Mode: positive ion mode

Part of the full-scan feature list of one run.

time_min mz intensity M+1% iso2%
6.53 363.318 5.7e3 - -
6.54 274.656 6.4e3 28 -
6.55 406.276 1.6e4 18 -
6.55 143.995 1.2e4 - -
6.55 399.176 9.3e3 - -
6.55 625.390 6.9e3 - -
6.56 581.307 2.1e4 27 -
6.56 411.093 1.9e4 32 20
6.56 319.137 1.1e4 30 -
6.56 621.298 1.5e4 29 -
6.56 563.297 7.8e3 - -
6.56 301.140 5.8e3 - -
6.56 239.966 5.1e3 - -
6.57 637.266 1.7e4 28 8
6.57 452.373 2.3e4 26 5
6.57 142.976 1.9e4 - -
6.57 255.945 5.9e3 - -
6.57 400.270 5.6e3 - -
6.57 125.085 5.2e3 - -
6.58 255.942 6.0e3 - -
6.58 167.011 8.3e3 - -
6.58 128.018 5.9e3 - -
6.59 326.378 5.5e3 30 -
6.61 252.643 8.6e3 31 -
6.61 461.231 7.1e3 - -
6.62 414.357 2.2e4 22 5
6.62 440.410 7.1e3 32 -
6.62 358.367 2.0e4 22 -
6.62 506.328 2.0e4 - -
6.62 292.300 1.1e4 23 -
6.62 520.234 5.0e3 - -
6.63 464.703 1.5e4 - -
6.63 243.644 1.1e4 37 -
6.63 482.233 9.6e3 - -
6.63 483.286 9.0e3 52 -
6.63 443.244 8.3e3 - -
6.63 273.667 2.8e4 27 -
6.63 530.358 2.6e4 23 -
6.63 270.609 8.9e3 - -
6.63 441.208 5.9e3 21 -
6.63 565.256 5.6e3 24 -
6.64 570.352 1.3e4 27 -
6.64 780.534 5.7e3 - -
6.64 293.662 1.1e4 28 -
6.64 780.516 5.8e3 - -
6.65 506.358 1.8e4 24 -
6.65 450.296 8.3e3 - -
6.65 253.633 6.5e3 26 -
6.65 368.352 9.3e3 - -
6.66 736.479 7.6e3 40 -
6.67 255.945 5.8e3 - -
6.68 274.656 1.2e4 - -
6.68 343.285 5.2e3 - -
6.68 280.160 4.8e3 26 -
6.69 400.276 6.3e3 - -
6.69 506.324 2.0e4 26 -
6.69 415.302 9.3e3 21 -
6.69 692.459 7.4e3 35 -
6.69 360.360 5.9e3 31 -
6.70 349.294 3.1e4 - -
6.70 350.325 2.1e4 20 -
6.70 394.351 7.5e3 21 -
6.71 305.268 3.3e4 16 4
6.71 151.095 7.6e3 - -
6.71 343.223 6.5e3 - -
6.72 228.233 2.0e4 - -
6.72 228.229 2.0e4 - -
6.73 245.635 7.4e3 24 -
6.73 474.298 6.5e3 - -
6.73 678.479 5.0e3 35 -
6.73 474.292 6.4e3 - -
6.74 426.357 6.7e3 - -
6.74 400.270 6.7e3 - -
6.74 648.431 6.4e3 35 -
6.74 634.452 6.5e3 - -
6.75 184.002 7.1e3 - -
6.76 110.008 1.1e4 - -
6.76 604.408 6.1e3 34 -
6.76 217.104 5.8e3 - -
6.76 255.942 5.8e3 - -
6.77 125.083 6.9e3 - -
6.77 185.114 5.7e3 - -
6.77 494.319 1.2e4 22 15
6.77 590.424 7.3e3 36 -
6.77 413.273 6.3e3 - -
6.78 546.398 6.6e3 30 -
6.79 125.086 5.9e3 - -
6.80 490.328 3.2e4 22 -
6.80 372.284 5.0e3 23 -
6.80 394.271 8.7e3 25 -
6.80 502.372 5.0e3 26 -
6.80 534.391 4.9e3 29 -
6.81 194.153 1.2e4 - -
6.81 536.371 1.0e4 - -
6.81 341.664 5.2e3 - -
6.81 560.381 5.1e3 38 -
6.81 382.282 4.7e3 - -
6.81 380.247 3.3e4 21 -
6.81 644.377 1.8e4 30 -
6.81 346.258 1.5e4 - -
6.81 357.229 1.5e4 20 -
6.81 247.241 1.4e4 19 -
6.81 321.209 1.3e4 19 -
6.81 362.235 1.2e4 18 -
6.81 190.627 1.2e4 26 -
6.81 283.261 1.0e4 19 -
6.81 398.217 9.6e3 - -
6.81 323.252 7.9e3 - -
6.81 345.236 6.3e3 - -
6.81 365.274 5.9e3 - -
6.81 383.279 4.6e3 - -
6.82 364.276 2.6e4 - -
6.82 472.397 6.3e3 26 -
6.82 407.204 6.0e3 - -
6.82 396.206 4.8e3 - -
6.83 360.361 1.7e4 25 -
6.83 375.249 5.1e3 - -
6.83 217.104 4.7e3 - -
6.83 419.274 4.7e3 - -
6.84 391.281 7.4e3 34 -
6.84 454.326 8.5e3 - -
6.84 245.635 7.7e3 - -
6.84 313.273 4.8e3 - -
6.85 474.295 8.0e3 21 -
6.85 428.747 1.3e4 - -
6.86 324.290 8.8e3 24 -
6.86 496.375 5.0e3 - -
6.87 413.269 5.7e3 - -
6.88 520.277 8.1e3 - -
6.88 504.307 2.0e4 23 -
6.88 260.638 1.5e4 42 -
6.88 115.963 7.8e3 - -
6.88 520.270 7.7e3 - -
6.88 732.556 7.3e3 - -
6.88 609.369 6.5e3 37 -
6.88 788.611 6.4e3 - -
6.88 477.228 6.3e3 - -
6.89 285.241 7.5e3 - -
6.89 476.371 7.0e3 29 -
6.90 546.353 2.6e4 24 -
6.90 125.086 6.6e3 - -
6.90 184.072 6.4e3 - -
6.91 104.106 1.9e4 6 -
6.91 281.662 1.7e4 29 -
6.91 312.360 1.0e4 - -
6.92 399.769 1.9e4 - -
6.92 229.139 4.9e3 - -
6.93 406.263 5.1e3 - -
6.94 225.911 9.4e3 - -
6.94 412.776 8.7e3 26 -
6.94 400.376 6.1e3 31 -
6.94 450.289 5.0e3 - -
6.95 184.001 5.7e3 - -
6.95 504.341 5.5e3 - -
6.96 185.113 6.0e3 - -
6.96 372.272 5.0e3 - -
6.96 309.202 1.1e4 17 -
6.96 400.272 8.5e3 - -
6.97 478.327 1.2e4 27 -
6.97 343.285 8.3e3 - -
6.97 406.266 5.0e3 - -
6.97 362.243 5.2e3 - -
6.98 413.273 7.2e3 - -
6.98 299.257 1.4e4 20 -
6.98 281.247 8.6e3 - -
6.98 337.203 6.7e3 - -
6.98 189.619 5.3e3 - -
6.98 378.232 4.8e3 - -
6.98 480.404 4.8e3 31 -
6.99 508.337 8.7e3 23 -
6.99 253.251 5.2e3 - -
6.99 321.239 2.7e4 19 -
6.99 387.206 1.7e4 21 -
6.99 367.319 5.0e3 - -
7.00 628.381 1.7e4 28 17
7.00 191.616 7.1e3 34 -
7.00 448.291 1.2e4 - -
7.00 171.102 8.5e3 19 -
7.00 441.187 7.6e3 23 -
7.00 425.425 4.8e3 - -
7.01 101.950 1.1e4 - -
7.01 198.939 1.0e4 - -
7.01 338.344 8.9e3 - -
7.01 151.034 7.6e3 - -
7.01 255.945 6.0e3 - -
7.01 280.096 6.0e3 - -
7.01 319.195 5.4e3 - -
7.02 550.386 1.8e4 31 -
7.02 411.762 1.3e4 38 -
7.02 572.369 1.2e4 27 -
7.02 727.564 7.8e3 - -
7.02 781.552 6.4e3 - -
7.02 302.615 6.3e3 - -
7.02 588.253 6.2e3 - -
7.02 489.360 5.7e3 - -
7.02 538.245 2.2e4 26 38
7.02 566.276 1.7e4 33 -
7.02 867.543 1.3e4 46 -
7.02 798.536 6.2e3 - -
7.02 588.261 6.1e3 - -
7.02 583.267 5.9e3 30 -
7.02 520.771 5.9e3 - -
7.02 893.559 5.6e3 48 -
7.02 640.428 5.4e3 66 -
7.03 269.640 2.0e4 23 -
7.03 504.533 1.3e4 - -
7.03 963.638 1.2e4 50 16
7.03 518.255 1.2e4 - -
7.03 273.163 1.1e4 - -
7.03 261.650 8.4e3 31 -
7.03 500.242 8.3e3 - -
7.03 985.610 6.5e3 60 28
7.03 493.811 5.5e3 23 -
7.03 512.279 4.9e3 70 -
7.03 529.252 4.9e3 50 -
7.03 310.309 2.3e4 - -
7.03 461.263 2.3e4 20 -
7.03 483.945 8.7e3 - -
7.03 464.531 7.9e3 - -
7.03 421.270 7.6e3 24 -
7.03 252.649 5.1e3 - -
7.04 290.139 6.3e3 - -
7.05 514.332 9.3e3 69 -
7.05 273.674 7.5e3 - -
7.05 531.308 5.7e3 60 -
7.05 506.359 2.3e4 28 -
7.05 631.329 2.0e4 26 -
7.05 526.023 1.4e4 - -
7.05 646.278 1.4e4 47 18
7.05 546.774 1.3e4 - -
7.05 184.072 1.0e4 - -
7.05 541.289 6.2e3 - -
7.05 442.387 4.9e3 - -
7.06 543.344 3.0e4 53 -
7.06 282.673 1.4e4 - -
7.06 530.378 7.3e3 - -
7.06 294.187 6.6e3 28 -
7.06 332.626 5.1e3 - -
7.06 311.163 4.9e3 - -
7.06 535.356 4.7e3 81 -
7.06 290.665 1.9e4 28 -
7.06 625.312 1.0e4 - -
7.06 323.638 1.0e4 36 -
7.06 735.413 7.2e3 44 -
7.06 614.334 5.5e3 - -
7.06 626.302 5.2e3 - -
7.07 592.346 7.3e3 38 26
7.07 143.958 5.8e3 - -
7.08 355.283 6.3e3 - -
7.09 143.995 6.2e3 - -
7.10 217.104 6.1e3 - -
7.10 412.776 9.4e3 - -
7.10 371.765 6.6e3 - -
7.12 475.282 9.2e3 - -
7.13 273.646 1.5e4 25 -
7.13 367.319 1.1e4 24 -
7.13 339.288 1.0e4 - -
7.13 530.321 3.1e4 23 -
7.13 503.243 7.6e3 - -
7.13 508.569 5.3e3 - -
7.14 490.330 1.3e4 - -
7.14 403.284 3.3e4 22 -
7.14 237.222 1.9e4 - -
7.14 426.267 1.3e4 - -
7.14 221.120 1.2e4 24 -
7.15 311.254 2.9e4 19 -
7.15 413.220 2.1e4 20 8
7.15 184.111 2.0e4 21 -
7.15 329.269 2.0e4 18 -
7.15 344.261 1.5e4 21 -
7.15 351.249 8.7e3 16 -
7.15 414.230 4.7e3 31 -
7.15 294.671 3.1e4 31 -
7.15 237.219 2.0e4 - -
7.15 550.623 1.5e4 - -
7.15 219.210 8.5e3 - -
7.15 634.336 6.6e3 38 -
7.15 217.101 5.4e3 - -
7.17 706.526 5.0e3 43 -
7.18 371.766 6.8e3 - -
7.18 504.342 5.7e3 - -
7.20 325.200 6.8e3 - -
7.20 359.150 1.0e4 27 -
7.21 285.221 1.3e4 21 -
7.21 388.392 9.3e3 35 -
7.21 893.559 8.8e3 45 20
7.22 867.542 2.2e4 37 10
7.22 253.649 2.0e4 - -
7.22 727.565 1.4e4 - -
7.22 751.393 1.3e4 38 17
7.22 300.289 9.1e3 21 -
7.22 447.283 5.3e3 - -
7.22 485.303 3.0e4 50 -
7.22 450.333 2.3e4 23 -
7.22 445.268 1.9e4 23 -
7.22 486.309 1.6e4 43 -
7.22 312.325 1.4e4 23 -
7.22 524.254 1.1e4 30 -
7.22 484.250 1.0e4 - -
7.22 506.295 8.6e3 - -
7.22 488.538 8.5e3 - -
7.22 969.593 7.2e3 53 -
7.22 502.263 6.2e3 24 -
7.22 261.643 5.8e3 - -
7.22 632.431 5.7e3 60 -
7.22 567.270 5.5e3 30 -
7.22 259.170 4.8e3 - -
7.23 253.652 2.1e4 25 -
7.23 522.247 1.7e4 26 -
7.23 448.317 1.2e4 - -
7.23 463.251 1.0e4 - -
7.23 337.272 9.8e3 - -
7.23 468.562 8.2e3 - -
7.23 392.290 7.8e3 24 -
7.23 263.237 6.7e3 - -
7.23 425.303 6.3e3 - -
7.23 477.315 6.1e3 52 -
7.23 824.554 5.3e3 48 -
7.23 282.140 4.7e3 - -
7.24 534.304 7.2e3 31 -
7.24 832.577 5.3e3 - -
7.24 530.358 1.6e4 27 -
7.25 379.283 2.4e4 21 -
7.25 401.266 1.6e4 24 -
7.25 209.119 8.2e3 31 -
7.25 733.402 7.4e3 38 -
7.25 287.236 4.7e3 - -
7.26 104.106 1.6e4 - -
7.26 274.673 1.1e4 36 -
7.26 341.304 9.5e3 - -
7.27 485.112 1.4e4 - -
7.27 282.635 6.9e3 - -
7.27 564.262 5.5e3 - -
7.27 548.295 1.5e4 - -
7.28 229.139 5.1e3 - -
7.28 197.172 1.6e4 - -
7.28 317.177 1.0e4 17 -
7.29 371.266 1.5e4 - -
7.30 751.412 1.1e4 - -
7.31 340.393 1.9e4 - -
7.32 514.327 2.1e4 25 -
7.32 427.304 4.8e3 - -
7.33 439.236 2.3e4 25 -
7.33 245.227 2.3e4 - -
7.33 319.193 7.5e3 19 -
7.33 189.129 6.1e3 29 -
7.33 423.259 5.1e3 33 -
7.33 534.383 4.9e3 - -
7.33 355.283 2.3e4 24 -
7.33 374.257 6.3e3 48 -
7.33 650.439 5.4e3 41 -
7.33 534.390 4.9e3 28 -
7.34 536.407 2.1e4 - -
7.35 730.538 5.5e3 - -
7.35 335.152 6.8e3 - -
7.36 344.261 2.0e4 21 9
7.36 348.286 4.9e3 - -
7.37 326.305 2.0e4 23 -
7.38 184.984 8.2e3 - -
7.38 450.291 4.9e3 - -
7.38 428.332 5.0e3 32 -
7.39 143.958 6.8e3 - -
7.39 504.344 6.7e3 - -
7.39 217.104 6.6e3 - -
7.39 229.139 5.4e3 - -
7.39 428.340 4.9e3 - -
7.40 478.328 1.1e4 24 -
7.40 400.275 6.5e3 - -
7.41 735.416 3.2e4 37 10
7.41 496.340 4.8e3 - -
7.42 730.533 9.3e3 - -
7.43 413.271 9.3e3 24 -
7.43 412.777 7.8e3 - -
7.43 308.190 1.3e4 - -
7.43 369.184 1.2e4 - -
7.43 326.161 9.3e3 - -
7.43 893.555 6.0e3 - -
7.43 333.237 5.4e3 - -
7.45 435.179 7.5e3 - -
7.46 782.850 1.1e4 - -
7.46 389.181 5.8e3 - -
7.46 259.166 5.7e3 - -
7.46 728.578 5.4e3 - -
7.46 269.224 5.2e3 - -
7.46 247.167 5.0e3 - -
7.46 766.567 4.8e3 - -
7.46 351.219 2.4e4 31 15
7.46 518.360 2.1e4 25 10
7.46 293.225 1.5e4 23 -
7.46 329.577 1.4e4 - -
7.46 383.164 1.0e4 23 -
7.46 717.415 5.5e3 46 27
7.46 269.227 5.4e3 - -
7.46 128.061 4.8e3 - -
7.47 480.343 1.2e4 21 -
7.49 562.420 6.9e3 - -
7.49 261.130 5.4e3 - -
7.49 679.415 5.7e3 42 -
7.50 125.083 1.0e4 - -
7.51 280.096 7.4e3 - -
